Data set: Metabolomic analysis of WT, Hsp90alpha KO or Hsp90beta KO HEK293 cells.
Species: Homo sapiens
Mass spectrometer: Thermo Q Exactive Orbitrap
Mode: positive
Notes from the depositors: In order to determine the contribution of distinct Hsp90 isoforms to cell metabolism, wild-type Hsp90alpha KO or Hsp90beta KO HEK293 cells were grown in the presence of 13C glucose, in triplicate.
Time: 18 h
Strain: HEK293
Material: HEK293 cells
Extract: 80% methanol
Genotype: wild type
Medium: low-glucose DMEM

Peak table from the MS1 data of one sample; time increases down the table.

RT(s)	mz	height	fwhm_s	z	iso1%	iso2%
572	416.127	6.1e4	5	-	-	-
572	142.086	4.6e4	54	-	-	-
574	542.230	2.5e5	7	-	-	-
574	155.062	2.2e5	24	-	-	-
574	438.179	1.7e5	6	-	-	-
574	271.071	1.3e5	12	-	-	-
574	296.065	1.2e5	7	-	-	-
574	255.093	8.1e4	12	-	-	-
574	135.101	6.5e4	16	-	-	-
574	134.036	5.9e4	4	-	-	-
574	496.215	5.7e4	6	-	-	-
574	126.127	4.9e4	5	-	-	-
574	204.098	3.0e4	6	-	-	-
575	72.055	1.9e5	6	-	-	-
575	177.075	1.6e5	18	-	-	-
575	673.299	1.3e5	6	-	-	-
575	128.143	9.7e4	90	-	-	-
575	392.189	7.8e4	16	-	-	-
575	361.113	6.8e4	5	-	-	-
575	101.610	6.5e4	7	-	-	-
576	651.318	2.2e5	10	-	-	-
576	612.800	1.2e5	5	-	-	-
576	432.162	1.2e5	6	-	-	-
576	548.270	1.0e5	7	-	-	-
576	715.190	9.7e4	13	-	-	-
576	253.060	9.3e4	12	-	-	-
576	177.425	8.6e4	16	-	-	-
576	138.091	7.1e4	94	-	-	-
577	798.413	2.1e5	11	2	75	-
577	715.166	1.4e5	18	-	-	-
577	732.879	1.4e5	8	-	-	-
577	940.473	1.3e5	6	-	-	-
577	875.440	1.1e5	6	-	-	-
577	137.071	1.1e5	92	-	-	-
577	145.097	8.1e4	29	-	-	-
577	406.158	7.8e4	10	-	-	-
578	715.139	2.1e5	12	-	-	-
578	135.084	1.2e5	23	-	-	-
578	473.196	1.1e5	5	-	-	-
578	609.791	9.7e4	6	-	-	-
578	80.774	5.1e4	14	-	-	-
578	103.243	5.0e4	6	-	-	-
578	102.969	4.5e4	7	-	-	-
580	918.491	2.5e5	7	1	40	-
580	852.957	2.1e5	7	2	59	-
580	249.155	2.1e5	12	-	-	-
580	743.870	1.8e5	11	2	75	-
580	520.248	1.7e5	11	-	-	-
580	390.182	1.6e5	13	-	-	-
580	131.084	1.5e5	17	-	-	-
580	929.483	1.3e5	7	2	96	-
580	80.778	1.3e5	8	-	-	-
580	787.924	1.3e5	5	2	141	-
580	918.993	1.2e5	7	2	80	-
580	190.130	1.2e5	7	-	-	-
580	78.489	8.7e4	6	-	-	-
580	984.025	5.4e4	5	-	-	-
580	236.113	5.1e4	60	-	-	-
580	94.832	4.6e4	5	-	-	-
580	111.092	4.6e4	61	-	-	-
581	72.055	2.0e5	7	-	-	-
581	563.231	1.6e5	12	-	-	-
581	809.907	1.0e5	4	-	-	-
581	721.888	4.0e4	6	-	-	-
581	406.217	3.7e4	8	-	-	-
581	104.284	3.7e4	12	-	-	-
582	79.178	3.1e5	13	-	-	-
582	863.947	2.1e5	8	2	87	-
582	473.184	1.5e5	11	-	-	-
582	874.938	1.5e5	10	-	-	-
582	151.096	1.4e5	88	-	-	-
582	675.326	1.3e5	13	-	-	-
582	196.493	9.5e4	5	-	-	-
582	940.973	4.2e4	12	-	-	-
583	87.079	2.2e5	17	-	-	-
583	522.274	1.9e5	7	-	-	-
583	417.200	1.8e5	13	-	-	-
583	168.077	1.6e5	7	-	-	-
583	733.378	1.5e5	8	-	-	-
583	420.151	1.5e5	7	-	-	-
583	678.837	1.2e5	4	-	-	-
583	80.776	7.6e4	11	-	-	-
583	80.775	5.5e4	11	-	-	-
583	667.343	4.4e4	11	-	-	-
584	123.100	1.8e5	8	-	-	-
584	406.195	1.6e5	11	-	-	-
584	715.032	1.2e5	8	-	-	-
584	364.117	5.2e4	13	-	-	-
584	388.491	5.1e4	8	-	-	-
584	104.286	4.1e4	6	-	-	-
586	109.084	2.0e5	255	-	-	-
586	438.179	1.8e5	7	-	-	-
586	307.110	1.7e5	8	-	-	-
586	128.070	1.5e5	30	-	-	-
586	73.515	5.3e4	7	-	-	-
587	430.122	6.6e4	8	-	-	-
587	303.543	6.1e4	6	-	-	-
587	405.209	5.5e4	11	-	-	-
587	496.215	5.3e4	5	-	-	-
588	72.055	3.0e5	11	-	-	-
588	156.068	2.6e5	11	-	-	-
588	462.178	1.9e5	7	-	-	-
588	120.071	1.8e5	12	-	-	-
588	295.098	1.7e5	7	-	-	-
588	344.133	1.2e5	6	-	-	-
588	100.483	6.4e4	12	-	-	-
589	170.032	3.7e5	14	-	-	-
589	350.153	2.9e5	12	-	-	-
589	113.215	2.7e5	8	-	-	-
589	309.128	2.4e5	7	-	-	-
589	166.097	1.9e5	101	-	-	-
589	143.081	1.3e5	20	-	-	-
589	131.870	1.3e5	22	-	-	-
589	109.621	1.3e5	7	-	-	-
589	299.052	1.1e5	9	-	-	-
589	212.185	1.0e5	6	-	-	-
589	369.061	5.8e4	11	-	-	-
589	115.050	5.1e4	31	-	-	-
590	380.151	3.1e5	11	-	-	-
590	121.062	2.8e5	13	-	-	-
590	318.097	2.7e5	11	-	-	-
590	284.135	2.4e5	9	-	-	-
590	84.044	2.1e5	19	-	-	-
590	272.017	2.0e5	19	-	-	-
590	331.109	1.5e5	5	-	-	-
590	130.063	1.5e5	12	-	-	-
590	140.739	1.4e5	7	-	-	-
590	331.054	1.4e5	6	-	-	-
590	162.210	1.1e5	6	-	-	-
590	91.052	6.1e4	7	-	-	-
592	230.044	2.6e5	12	-	-	-
592	79.029	2.2e5	184	-	-	-
592	367.065	2.2e5	8	-	-	-
592	103.633	2.0e5	8	-	-	-
592	174.063	2.0e5	7	-	-	-
592	305.069	1.6e5	6	-	-	-
592	214.067	1.3e5	9	-	-	-
592	287.028	1.3e5	8	-	-	-
592	116.143	1.2e5	25	-	-	-
592	274.070	1.1e5	7	-	-	-
592	158.037	9.3e4	105	-	-	-
592	274.012	9.0e4	17	-	-	-
592	259.060	8.0e4	13	-	-	-
592	261.093	5.1e4	7	-	-	-
592	106.935	4.6e4	10	-	-	-
593	234.077	2.7e5	10	-	-	-
593	311.146	1.9e5	10	-	-	-
593	124.189	1.8e5	9	-	-	-
593	226.080	1.4e5	8	-	-	-
593	82.052	1.2e5	13	-	-	-
593	333.127	1.1e5	7	-	-	-
593	194.032	1.1e5	8	-	-	-
593	372.135	1.0e5	8	-	-	-
593	117.102	9.1e4	31	-	-	-
593	277.070	8.6e4	7	-	-	-
594	111.055	1.7e5	23	-	-	-
594	377.203	1.1e5	11	-	-	-
594	90.058	1.0e5	8	-	-	-
594	98.123	9.8e4	10	-	-	-
594	188.035	7.6e4	8	-	-	-
594	508.088	5.3e4	10	-	-	-
594	95.218	4.3e4	7	-	-	-
594	211.098	3.4e4	11	-	-	-
595	267.032	2.4e5	8	-	-	-
595	385.128	2.0e5	24	-	-	-
595	153.991	1.5e5	7	-	-	-
595	144.982	1.1e5	12	-	-	-
595	154.097	1.0e5	16	-	-	-
595	400.109	8.0e4	7	-	-	-
595	193.082	7.9e4	6	-	-	-
595	92.061	6.9e4	8	-	-	-
595	285.060	6.3e4	5	-	-	-
595	139.018	3.6e4	6	-	-	-
595	225.072	3.3e4	14	-	-	-
595	429.157	3.2e4	7	-	-	-
595	323.011	3.1e4	7	-	-	-
595	112.076	2.9e4	16	-	-	-
596	262.128	2.3e5	11	-	-	-
596	213.098	1.6e5	13	-	-	-
596	334.125	1.4e5	12	-	-	-
596	356.107	1.4e5	7	-	-	-
596	251.054	1.3e5	10	-	-	-
596	321.016	1.2e5	7	-	-	-
596	253.077	1.0e5	12	-	-	-
596	366.070	8.3e4	6	-	-	-
596	240.084	8.2e4	8	-	-	-
596	272.049	8.1e4	6	-	-	-
596	246.144	8.0e4	8	-	-	-
596	537.072	7.6e4	6	-	-	-
596	298.020	7.5e4	7	-	-	-
596	145.097	7.1e4	10	-	-	-
596	124.076	6.6e4	16	-	-	-
596	93.045	6.2e4	15	-	-	-
596	147.089	6.0e4	6	-	-	-
596	172.152	5.9e4	13	-	-	-
596	90.357	3.3e4	6	-	-	-
597	182.081	2.7e5	17	-	-	-
597	169.986	1.6e5	10	-	-	-
597	138.066	1.5e5	14	-	-	-
597	140.010	1.1e5	6	-	-	-
